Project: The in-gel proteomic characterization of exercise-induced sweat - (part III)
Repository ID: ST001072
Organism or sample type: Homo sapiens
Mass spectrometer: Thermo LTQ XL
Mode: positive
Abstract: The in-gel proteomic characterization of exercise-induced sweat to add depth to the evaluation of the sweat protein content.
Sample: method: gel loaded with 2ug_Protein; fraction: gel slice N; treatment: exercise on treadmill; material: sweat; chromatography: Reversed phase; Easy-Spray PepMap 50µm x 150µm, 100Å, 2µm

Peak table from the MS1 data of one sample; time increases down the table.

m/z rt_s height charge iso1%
908.639 2514 3.7e3 - -
432.085 2514 2.7e3 - -
770.401 2523 1.8e4 - -
657.317 2523 1.6e4 - -
774.047 2523 1.6e4 - -
742.386 2523 1.4e4 - -
1030.178 2523 1.4e4 - -
1030.847 2523 1.3e4 - -
871.428 2523 1.2e4 - -
400.983 2523 5.4e3 - -
919.994 2531 1.6e4 - -
1112.507 2539 1.1e4 - -
1110.852 2548 9.5e3 - -
579.121 2548 3.0e3 - -
792.816 2555 1.3e4 - -
376.898 2555 6.0e3 - -
1115.522 2555 4.9e3 - -
1121.525 2572 1.2e4 1 79
352.237 2572 3.5e3 - -
372.100 2580 5.0e3 - -
367.992 2580 3.4e3 - -
905.264 2588 8.5e3 - -
869.170 2596 1.4e4 - -
774.047 2620 1.4e4 - -
949.804 2628 1.5e4 - -
373.097 2628 3.6e3 - -
871.428 2636 8.6e3 - -
563.073 2636 3.6e3 - -
1115.980 2651 1.3e4 - -
372.318 2651 3.5e3 - -
929.983 2658 1.2e4 3 201
1116.379 2658 1.1e4 - -
1116.581 2658 9.1e3 - -
929.816 2658 7.5e3 - -
475.002 2666 4.2e3 - -
506.103 2666 3.1e3 - -
815.214 2666 2.8e3 - -
446.119 2674 7.6e3 - -
447.115 2674 5.8e3 - -
428.890 2674 5.5e3 - -
